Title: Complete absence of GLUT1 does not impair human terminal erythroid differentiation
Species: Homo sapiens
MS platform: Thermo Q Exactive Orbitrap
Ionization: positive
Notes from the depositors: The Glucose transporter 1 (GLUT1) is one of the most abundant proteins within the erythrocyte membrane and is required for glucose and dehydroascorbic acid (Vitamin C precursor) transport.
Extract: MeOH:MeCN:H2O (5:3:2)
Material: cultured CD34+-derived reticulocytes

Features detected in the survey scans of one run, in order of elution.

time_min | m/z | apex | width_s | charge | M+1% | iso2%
3.73 | 289.1768 | 7.6e4 | 3 | 1 | 15 | -
3.73 | 148.0868 | 7.3e4 | 5 | - | - | -
3.73 | 88.1128 | 7.2e4 | 5 | - | - | -
3.73 | 162.9069 | 6.9e4 | 4 | - | - | -
3.73 | 113.1077 | 6.7e4 | 5 | - | - | -
3.73 | 242.9253 | 6.6e4 | 2 | - | - | -
3.73 | 105.9542 | 6.3e4 | 9 | - | - | -
3.73 | 288.1927 | 6.2e4 | 2 | - | - | -
3.73 | 362.9259 | 6.0e4 | 2 | - | - | -
3.73 | 207.1240 | 5.1e4 | 3 | - | - | -
3.73 | 150.1277 | 5.1e4 | 57 | - | - | -
3.73 | 252.8761 | 4.9e4 | 2 | - | - | -
3.73 | 88.0764 | 4.6e4 | 6 | - | - | -
3.73 | 194.1175 | 4.5e4 | 3 | - | - | -
3.73 | 430.9134 | 4.5e4 | 2 | - | - | -
3.73 | 116.1073 | 4.5e4 | 3 | - | - | -
3.73 | 107.9672 | 4.4e4 | 3 | - | - | -
3.73 | 133.9600 | 4.2e4 | 5 | - | - | -
3.73 | 122.0967 | 4.1e4 | 5 | - | - | -
3.73 | 213.1417 | 3.9e4 | 62 | - | - | -
3.73 | 352.8972 | 3.9e4 | 2 | - | - | -
3.73 | 107.0608 | 3.7e4 | 5 | - | - | -
3.73 | 178.1226 | 3.5e4 | 3 | - | - | -
3.73 | 772.5232 | 3.4e4 | 13 | - | - | -
3.73 | 201.2324 | 3.4e4 | 2 | - | - | -
3.73 | 86.0971 | 3.2e4 | 4 | - | - | -
3.73 | 204.0978 | 3.2e4 | 15 | - | - | -
3.73 | 420.8845 | 2.9e4 | 2 | - | - | -
3.73 | 295.1663 | 2.9e4 | 2 | - | - | -
3.73 | 850.5526 | 2.8e4 | 4 | 1 | 47 | -
3.73 | 106.9510 | 2.8e4 | 2 | - | - | -
3.73 | 139.1229 | 2.7e4 | 4 | - | - | -
3.73 | 294.9386 | 2.6e4 | 2 | - | - | -
3.73 | 206.8938 | 2.4e4 | 3 | - | - | -
3.73 | 125.0823 | 2.4e4 | 5 | - | - | -
3.73 | 242.8474 | 2.3e4 | 3 | - | - | -
3.73 | 243.9416 | 2.2e4 | 2 | - | - | -
3.73 | 148.9352 | 2.2e4 | 3 | - | - | -
3.73 | 180.1018 | 2.2e4 | 61 | - | - | -
3.73 | 125.0843 | 2.1e4 | 5 | - | - | -
3.73 | 167.1543 | 2.1e4 | 2 | - | - | -
3.73 | 194.1538 | 2.0e4 | 4 | - | - | -
3.73 | 172.0942 | 2.0e4 | 2 | - | - | -
3.73 | 208.8908 | 2.0e4 | 2 | - | - | -
3.73 | 320.8634 | 1.9e4 | 2 | - | - | -
3.73 | 104.1075 | 1.9e4 | 5 | - | - | -
3.73 | 136.1121 | 1.9e4 | 18 | - | - | -
3.73 | 146.1539 | 1.9e4 | 3 | - | - | -
3.73 | 446.1200 | 1.8e4 | 5 | - | - | -
3.73 | 176.0918 | 1.8e4 | 21 | - | - | -
3.73 | 148.0967 | 1.8e4 | 3 | - | - | -
3.73 | 141.1385 | 1.7e4 | 2 | - | - | -
3.73 | 143.1542 | 1.6e4 | 2 | - | - | -
3.73 | 199.0940 | 1.6e4 | 36 | - | - | -
3.73 | 129.1024 | 1.5e4 | 2 | - | - | -
3.73 | 874.5513 | 1.5e4 | 2 | - | - | -
3.73 | 822.5341 | 1.2e4 | 5 | - | - | -
3.73 | 276.1188 | 1.2e4 | 35 | - | - | -
3.73 | 121.0763 | 1.2e4 | 3 | - | - | -
3.73 | 174.1277 | 1.2e4 | 69 | - | - | -
3.73 | 127.1231 | 1.1e4 | 4 | - | - | -
3.73 | 174.0899 | 1.1e4 | 3 | - | - | -
3.73 | 182.1175 | 1.0e4 | 2 | - | - | -
3.73 | 801.5558 | 9.9e3 | 20 | - | - | -
3.73 | 794.5041 | 9.8e3 | 2 | - | - | -
3.73 | 150.1125 | 9.1e3 | 3 | - | - | -
3.74 | 370.2458 | 2.7e5 | 2 | - | - | -
3.74 | 173.2012 | 2.6e5 | 2 | - | - | -
3.74 | 241.2034 | 2.2e5 | 2 | - | - | -
3.74 | 312.1927 | 1.4e5 | 2 | - | - | -
3.74 | 189.1134 | 1.3e5 | 2 | - | - | -
3.74 | 166.0975 | 6.7e4 | 6 | - | - | -
3.74 | 271.1662 | 5.1e4 | 2 | - | - | -
3.74 | 232.8965 | 3.2e4 | 2 | - | - | -
3.74 | 96.9223 | 2.9e4 | 2 | - | - | -
3.74 | 488.3107 | 2.8e4 | 8 | - | - | -
3.74 | 702.2128 | 1.6e4 | 2 | 1 | 53 | -
3.74 | 254.1398 | 1.3e4 | 2 | - | - | -
3.74 | 872.5373 | 1.2e4 | 3 | - | - | -
3.75 | 117.1389 | 2.4e5 | 2 | - | - | -
3.75 | 140.0681 | 2.2e5 | 2 | - | - | -
3.75 | 115.5740 | 1.6e5 | 4 | - | - | -
3.75 | 76.0401 | 5.2e4 | 3 | - | - | -
3.75 | 249.9149 | 5.0e4 | 1 | - | - | -
3.75 | 796.5202 | 2.4e4 | 2 | - | - | -
3.75 | 84.0815 | 2.1e4 | 5 | - | - | -
3.75 | 94.5448 | 1.0e5 | 2 | - | - | -
3.75 | 751.5450 | 2.8e4 | 46 | - | - | -
3.76 | 784.5831 | 2.0e5 | 4 | - | - | -
3.76 | 98.0718 | 1.2e5 | 6 | - | - | -
3.76 | 114.5586 | 9.2e4 | 2 | - | - | -
3.76 | 96.0562 | 8.5e4 | 6 | - | - | -
3.76 | 811.6020 | 4.8e4 | 2 | - | - | -
3.76 | 169.0457 | 1.8e5 | 2 | - | - | -
3.76 | 103.0508 | 1.7e5 | 2 | - | - | -
3.76 | 133.0329 | 1.4e5 | 1 | - | - | -
3.76 | 128.0194 | 1.2e5 | 1 | - | - | -
3.76 | 250.8631 | 6.7e4 | 2 | - | - | -
3.76 | 302.8972 | 6.4e4 | 2 | - | - | -
3.76 | 134.0382 | 6.2e4 | 1 | - | - | -
